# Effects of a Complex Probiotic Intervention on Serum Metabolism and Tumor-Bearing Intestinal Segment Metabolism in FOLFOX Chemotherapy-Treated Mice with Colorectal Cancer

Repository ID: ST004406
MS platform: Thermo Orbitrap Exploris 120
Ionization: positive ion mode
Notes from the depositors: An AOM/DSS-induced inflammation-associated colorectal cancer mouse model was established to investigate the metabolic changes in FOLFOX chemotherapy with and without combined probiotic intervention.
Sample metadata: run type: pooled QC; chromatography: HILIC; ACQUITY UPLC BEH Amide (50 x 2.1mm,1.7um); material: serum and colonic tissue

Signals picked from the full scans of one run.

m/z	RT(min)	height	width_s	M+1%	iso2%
74.097	0.13	1.6e7	4	-	-
429.373	0.20	6.9e6	2	47	-
74.096	0.21	1.8e7	10	-	-
255.066	0.22	9.7e6	2	-	-
134.060	0.25	9.0e6	5	-	-
834.221	0.25	3.7e6	3	73	-
702.214	0.26	1.1e9	3	67	49
628.195	0.26	9.8e8	3	60	43
776.233	0.26	7.4e8	3	74	61
850.251	0.26	3.9e8	3	78	68
924.270	0.26	1.4e8	3	92	82
86.249	0.26	3.6e7	2	-	-
612.163	0.26	3.5e7	2	-	-
78.135	0.26	3.3e7	2	-	-
613.165	0.26	2.7e7	2	35	20
86.360	0.26	2.5e7	2	-	-
686.182	0.26	2.3e7	2	69	-
536.165	0.26	2.2e7	3	-	-
78.246	0.26	2.0e7	2	-	-
429.089	0.26	1.9e7	3	34	22
94.473	0.26	1.8e7	2	-	-
86.471	0.26	1.7e7	2	-	-
593.158	0.26	1.6e7	3	49	29
656.226	0.26	1.6e7	3	53	31
70.022	0.26	1.5e7	3	-	-
610.184	0.26	1.5e7	3	-	-
94.584	0.26	1.2e7	2	-	-
730.245	0.26	1.1e7	3	66	44
308.026	0.26	1.0e7	3	-	-
663.454	0.26	1.0e7	3	59	-
359.029	0.26	1.0e7	3	26	-
760.200	0.26	9.3e6	3	-	-
94.695	0.26	8.8e6	2	-	-
804.264	0.26	8.0e6	3	80	54
78.357	0.26	7.9e6	2	-	-
667.177	0.26	7.8e6	3	58	-
761.202	0.26	7.7e6	2	-	-
503.108	0.26	7.5e6	2	-	-
86.582	0.26	7.3e6	2	-	-
680.481	0.26	7.1e6	3	53	-
633.151	0.26	7.1e6	3	45	37
836.198	0.26	6.6e6	2	76	-
707.170	0.26	6.4e6	5	55	50
764.177	0.26	6.0e6	2	-	-
579.104	0.26	5.8e6	3	-	-
102.697	0.26	5.7e6	3	30	-
415.037	0.26	5.6e6	2	-	-
505.086	0.26	5.6e6	3	51	27
741.196	0.26	5.3e6	3	-	-
684.203	0.26	4.9e6	3	-	-
70.133	0.26	4.7e6	3	-	-
102.808	0.26	4.7e6	3	-	-
723.143	0.26	4.6e6	3	-	-
743.193	0.26	4.5e6	2	-	-
742.195	0.26	4.5e6	3	-	-
521.116	0.26	4.4e6	3	-	-
94.806	0.26	4.3e6	2	-	-
700.254	0.26	4.2e6	2	-	-
724.144	0.26	4.0e6	3	-	-
910.216	0.26	3.8e6	3	-	-
653.122	0.26	3.7e6	2	-	-
797.161	0.26	3.7e6	3	68	65
554.176	0.27	4.2e8	3	51	33
371.101	0.27	3.1e8	3	31	19
445.120	0.27	7.7e7	3	41	26
463.131	0.27	7.5e7	3	40	22
223.064	0.27	6.6e7	3	-	-
355.070	0.27	6.0e7	3	26	16
998.289	0.27	5.7e7	3	93	88
429.373	0.27	4.8e7	3	-	-
297.082	0.27	4.4e7	3	-	-
299.062	0.27	3.5e7	3	-	-
519.139	0.27	3.1e7	3	43	29
248.059	0.27	3.0e7	3	-	-
480.157	0.27	3.0e7	3	37	-
430.378	0.27	2.9e7	3	33	-
1073.309	0.27	2.2e7	3	95	60
1072.308	0.27	1.9e7	3	-	-
539.147	0.27	1.7e7	3	36	-
369.352	0.27	1.4e7	3	30	-
167.055	0.27	1.3e7	3	-	-
445.368	0.27	1.1e7	3	-	-
298.082	0.27	1.0e7	3	-	-
225.043	0.27	9.2e6	3	-	-
634.541	0.27	9.1e6	3	-	-
658.541	0.27	9.1e6	3	-	-
636.557	0.27	8.3e6	3	-	-
582.207	0.27	8.0e6	3	47	-
224.063	0.27	7.9e6	3	-	-
682.541	0.27	7.9e6	3	-	-
300.061	0.27	7.3e6	3	-	-
1147.328	0.27	7.0e6	3	74	58
281.051	0.27	6.7e6	3	-	-
225.061	0.27	6.7e6	3	-	-
649.124	0.27	6.6e6	3	52	-
322.078	0.27	6.6e6	3	23	-
299.078	0.27	6.4e6	3	-	-
684.557	0.27	6.2e6	3	-	-
559.132	0.27	5.5e6	3	-	-
389.112	0.27	5.4e6	3	-	-
708.512	0.27	5.2e6	3	-	-
896.770	0.27	5.2e6	3	63	-
1146.327	0.27	5.1e6	3	-	-
73.046	0.27	5.1e6	3	-	-
575.106	0.27	5.0e6	3	-	-
149.045	0.27	5.0e6	3	-	-
431.068	0.27	4.7e6	3	-	-
241.074	0.27	4.6e6	3	-	-
736.544	0.27	4.4e6	3	-	-
249.058	0.27	4.3e6	3	-	-
952.302	0.27	4.2e6	3	50	55
878.282	0.27	3.9e6	3	84	50
301.058	0.27	3.7e6	3	-	-
447.099	0.27	3.7e6	3	-	-
920.770	0.27	3.7e6	3	80	-
338.342	0.28	1.3e8	3	-	-
352.321	0.28	3.1e7	2	-	-
354.337	0.28	2.3e7	4	-	-
336.326	0.28	2.0e7	4	-	-
226.180	0.28	1.3e7	3	-	-
228.196	0.28	1.1e7	4	-	-
520.509	0.28	1.0e7	3	-	-
282.279	0.28	6.7e6	2	-	-
898.786	0.28	4.6e6	4	50	-
922.783	0.28	3.9e6	3	-	-
872.771	0.28	3.8e6	3	58	-
415.212	0.29	4.0e8	2	26	-
460.270	0.29	1.0e8	2	-	-
734.570	0.31	3.6e7	2	44	10
789.617	0.31	3.3e7	3	24	5
763.598	0.31	8.9e6	2	21	-
746.568	0.31	4.4e6	2	22	25
815.633	0.31	4.0e6	3	55	10
748.529	0.31	4.0e6	2	50	-
731.607	0.33	9.6e6	3	42	14
807.636	0.33	9.4e6	3	48	-
811.668	0.33	8.6e6	3	49	-
805.623	0.33	6.2e6	3	-	-
824.556	0.33	4.3e6	4	-	-
703.575	0.35	5.1e7	3	43	24
813.684	0.35	1.8e7	3	49	18
701.560	0.35	4.5e6	3	-	-
169.076	0.39	5.7e7	3	12	1
171.092	0.39	2.3e7	3	12	-
203.082	0.39	1.1e7	3	11	-
130.065	0.39	5.8e6	3	10	-
191.082	0.39	5.1e6	3	-	-
184.060	0.39	4.3e6	3	-	-
319.227	0.40	3.2e7	2	23	-
301.216	0.40	1.6e7	2	21	-
108.056	0.40	9.3e6	11	6	-
343.227	0.40	9.2e6	3	-	-
233.129	0.40	8.0e6	3	-	-
223.154	0.40	6.8e6	3	10	-
341.209	0.40	6.2e6	3	24	-
174.079	0.40	4.1e6	3	-	-
173.071	0.41	8.6e7	3	11	-
303.232	0.41	2.2e7	2	21	-
175.087	0.41	2.1e7	3	10	-
327.232	0.41	5.7e6	3	-	-
158.060	0.41	4.9e6	5	11	-
505.307	0.41	4.7e6	2	-	-
302.306	0.42	2.2e7	3	-	-
192.159	0.42	2.1e7	3	10	-
288.290	0.42	1.4e7	2	-	-
346.332	0.42	7.7e6	2	-	-
330.337	0.42	5.7e6	2	-	-
209.138	0.42	5.2e6	3	-	-
274.274	0.43	3.5e8	3	18	-
318.300	0.43	2.8e8	2	20	-
362.327	0.43	7.0e7	2	23	-
74.096	0.43	2.1e7	7	-	-
100.076	0.43	4.2e6	3	-	-
304.285	0.43	4.0e6	3	18	-
246.243	0.45	1.5e7	3	-	-
89.071	0.45	1.1e7	3	-	-
728.604	0.45	6.3e6	2	-	-
290.269	0.45	5.8e6	2	-	-
811.670	0.45	4.7e6	8	50	-
807.637	0.45	4.0e6	7	48	-
195.123	0.46	3.5e7	3	9	-
703.575	0.46	2.9e7	9	44	19
700.573	0.46	2.8e7	3	-	-
406.353	0.46	2.0e7	3	23	-
217.105	0.46	8.0e6	3	8	-
535.035	0.46	5.8e6	3	26	-
218.092	0.46	4.7e6	8	11	-
240.181	0.46	4.0e6	3	-	-
123.055	0.47	5.3e7	3	7	-
127.080	0.47	3.2e7	3	6	-
218.211	0.47	1.8e7	3	12	-
239.149	0.47	1.6e7	3	10	-
151.096	0.47	9.7e6	3	6	-
256.175	0.47	4.2e6	3	-	-
261.131	0.47	3.8e6	3	-	-
283.175	0.48	1.2e7	3	14	-
282.279	0.48	1.1e7	3	19	-
300.202	0.48	1.0e7	3	14	-
300.290	0.48	1.0e7	3	21	-
262.238	0.48	5.9e6	3	15	-
450.379	0.48	5.4e6	3	25	-
321.131	0.48	4.4e6	3	15	-
299.149	0.48	4.0e6	3	16	-
813.684	0.49	1.1e7	9	49	19
344.228	0.50	2.4e7	3	14	2
327.201	0.50	8.7e6	3	16	-
388.254	0.51	3.3e7	3	18	3
111.055	0.52	9.0e6	7	6	-
731.607	0.52	4.7e6	9	-	-
126.066	0.52	4.5e6	3	-	-
432.280	0.53	3.1e7	3	20	4
476.307	0.54	2.3e7	4	23	4
848.653	0.54	1.4e7	3	54	-
846.637	0.54	1.2e7	3	53	-
878.569	0.54	4.9e6	3	48	-
874.667	0.54	4.2e6	3	52	-
153.066	0.54	4.1e6	3	-	-
818.606	0.56	3.7e7	3	50	-
854.569	0.56	2.9e7	3	56	-
790.574	0.56	2.9e7	3	51	-
820.621	0.56	2.1e7	3	47	-
860.615	0.56	2.0e7	3	53	-
856.581	0.56	1.5e7	3	45	-
520.333	0.56	1.4e7	3	21	7
858.599	0.56	1.2e7	3	53	-
816.590	0.56	1.2e7	3	53	-
822.637	0.56	1.2e7	3	43	-
824.653	0.56	8.2e6	3	60	25
804.591	0.56	8.1e6	3	50	-
89.843	0.56	5.5e6	3	-	-
834.600	0.57	7.3e8	3	51	19
832.585	0.57	3.5e8	3	53	-
830.568	0.57	4.7e7	3	52	-
794.606	0.57	4.6e7	3	48	27
766.574	0.57	4.3e7	3	50	-
92.734	0.57	3.3e7	2	-	-
792.590	0.57	2.4e7	3	47	-
92.845	0.57	1.7e7	3	-	-
92.510	0.57	1.7e7	2	-	-
776.558	0.57	1.6e7	3	48	-
86.952	0.57	1.1e7	3	-	-
824.615	0.57	1.1e7	3	59	21
92.621	0.57	8.6e6	2	-	-
89.955	0.57	7.0e6	2	-	-
780.590	0.57	6.3e6	4	49	-
872.555	0.57	5.3e6	3	50	30
774.543	0.57	4.2e6	3	47	-
90.290	0.57	3.7e6	2	-	-
806.569	0.58	1.5e9	3	52	-
810.600	0.58	8.6e8	3	49	19
90.067	0.58	3.5e7	3	-	-
796.584	0.58	3.2e7	3	49	-
820.584	0.58	3.1e7	3	49	26
89.731	0.58	3.1e7	3	-	-
828.551	0.58	2.2e7	3	43	-
768.589	0.58	2.2e7	3	45	19
752.558	0.58	1.1e7	3	45	-
844.525	0.58	1.0e7	3	54	-
748.528	0.58	9.1e6	3	50	-
848.554	0.58	6.7e6	3	58	27
332.331	0.58	5.9e6	3	-	-
564.359	0.58	5.4e6	5	23	-
846.534	0.58	5.3e6	3	-	-
782.569	0.59	1.1e9	3	49	-
86.953	0.59	5.3e7	3	-	-
804.552	0.59	2.8e7	4	62	-
87.064	0.59	2.7e7	3	3	-
87.176	0.59	1.7e7	3	-	-
84.285	0.59	1.2e7	4	-	-
820.524	0.59	6.7e6	3	61	-
778.573	0.59	6.5e6	5	44	-
724.527	0.59	5.3e6	4	40	-
750.541	0.59	4.9e6	4	49	-
792.552	0.59	4.2e6	4	49	-
786.600	0.60	1.1e9	4	48	19
784.583	0.60	7.2e8	4	45	-
87.512	0.60	2.5e7	4	-	-
800.616	0.60	2.0e7	4	59	18
304.300	0.60	1.8e7	3	-	-
84.509	0.60	1.7e7	3	-	-
87.288	0.60	1.5e7	3	-	-
84.621	0.60	8.1e6	3	-	-
742.574	0.60	5.4e6	3	53	-
822.540	0.60	5.3e6	3	50	-
84.397	0.61	6.0e7	4	-	-
772.584	0.61	5.8e7	4	48	28
746.606	0.61	1.1e7	4	54	-
770.568	0.61	1.1e7	4	43	-
824.556	0.61	9.2e6	3	38	14
744.591	0.61	7.2e6	5	47	-
184.073	0.61	5.9e6	6	-	-
768.551	0.61	5.0e6	5	-	-
769.555	0.61	4.1e6	5	61	-
758.570	0.62	2.7e9	4	47	-
756.553	0.62	6.1e7	4	49	-
780.552	0.62	4.9e7	4	46	-
84.510	0.62	3.8e7	3	-	-
796.525	0.62	1.9e7	7	50	-
84.621	0.62	1.4e7	3	-	-
798.535	0.62	7.7e6	5	33	-
760.673	0.62	6.8e6	4	-	-
81.619	0.62	3.8e6	3	-	-
84.286	0.63	1.2e8	3	-	-
732.553	0.63	1.6e7	4	46	-
744.553	0.63	1.5e7	5	47	-
746.568	0.63	7.9e6	5	37	-
720.590	0.63	4.0e6	4	45	-
748.583	0.63	4.0e6	5	42	-
734.570	0.64	1.3e8	5	43	11
74.096	0.64	1.1e7	5	-	-
730.538	0.64	7.1e6	4	43	-
81.619	0.64	5.9e6	3	-	-
111.055	0.66	4.6e6	3	-	-
74.096	0.69	1.3e7	3	-	-
111.055	0.73	6.4e6	18	7	-
108.056	0.73	4.3e6	17	6	-
230.248	0.75	6.2e6	5	14	-
74.097	0.80	1.3e7	3	-	-
192.048	0.81	4.1e6	5	10	5
188.201	0.87	3.8e6	6	12	-
74.096	0.91	1.3e7	7	-	-
150.113	0.97	3.9e6	3	7	-
235.108	1.05	6.8e6	5	12	-
184.064	1.05	4.4e6	6	5	4
218.081	1.05	4.4e6	5	13	-
139.050	1.07	5.2e6	6	6	-
74.096	1.12	1.4e7	16	5	-
154.061	1.15	6.2e6	5	7	-
286.103	1.15	5.3e6	5	12	1
113.034	1.18	5.1e6	5	5	-
285.047	1.20	6.0e6	24	-	-
283.050	1.21	3.9e6	22	-	-
287.044	1.21	3.7e6	23	-	-
446.054	1.22	4.9e6	19	-	-
707.076	1.22	4.2e6	19	8	-
713.067	1.24	4.1e7	19	10	79
711.070	1.24	3.5e7	19	11	-
717.061	1.24	1.8e7	19	7	44
709.073	1.24	1.8e7	19	9	-
1192.094	1.24	5.1e6	19	19	108
1196.088	1.24	4.7e6	19	16	69
444.057	1.24	4.0e6	20	-	-
338.050	1.25	1.7e7	17	-	-
340.047	1.25	1.4e7	17	-	-
336.053	1.25	8.7e6	17	-	-
179.040	1.25	8.6e6	14	-	-
177.043	1.25	8.5e6	15	-	-
342.044	1.25	5.8e6	15	-	-
114.066	1.26	2.0e8	6	0	-
115.069	1.26	8.9e6	6	2	-
227.125	1.26	6.8e6	4	8	-
250.105	1.26	5.9e6	5	10	-
137.046	1.27	8.0e7	7	6	-
155.174	1.46	7.3e6	3	7	-
426.358	1.50	1.7e7	11	28	-
159.051	1.51	3.7e6	6	4	-
805.622	1.56	1.0e7	13	50	-
424.342	1.56	8.6e6	9	27	-
807.637	1.57	1.8e7	11	51	22
400.342	1.59	1.0e7	8	26	4
398.326	1.60	4.3e6	8	24	-
813.684	1.61	5.0e7	9	50	15
811.669	1.62	2.1e7	9	51	-
799.668	1.62	4.8e6	13	50	-
194.081	1.70	1.4e7	3	-	-
190.050	1.70	8.9e6	3	-	-
783.638	1.70	5.2e6	7	51	-
729.590	1.71	4.8e7	5	47	-
727.573	1.71	1.4e7	4	48	-
759.637	1.71	1.1e7	4	49	12
372.311	1.71	1.1e7	4	25	3
785.652	1.71	1.1e7	10	50	-
370.295	1.71	1.0e7	5	24	-
757.621	1.71	1.0e7	4	49	-
745.622	1.71	7.8e6	4	47	8
787.666	1.71	6.5e6	5	50	12
755.605	1.71	4.6e6	4	52	-
731.606	1.72	1.7e8	5	45	12
81.290	1.72	7.9e6	3	-	-
753.589	1.72	5.5e6	5	46	-
78.398	1.72	5.4e6	3	-	-
769.561	1.72	3.8e6	3	46	-
78.175	1.73	6.3e7	3	-	-
725.556	1.74	3.2e7	7	42	-
741.530	1.74	2.3e7	6	44	19
717.590	1.74	2.1e7	5	44	11
368.279	1.74	4.9e6	5	25	-
703.575	1.76	1.5e9	6	44	11
78.287	1.76	3.0e7	5	-	-
701.559	1.77	1.3e8	7	46	-
78.175	1.77	6.8e7	3	-	-
78.398	1.77	7.2e6	3	-	-
184.074	1.77	6.9e6	13	-	-
77.951	1.77	6.3e6	6	-	-
689.559	1.78	7.0e7	6	42	10
550.387	1.78	7.6e6	6	-	-
568.339	1.79	2.0e8	6	33	-
675.543	1.80	2.1e7	5	42	9
74.096	1.80	1.0e7	9	-	-
1091.702	1.80	1.0e7	4	63	-
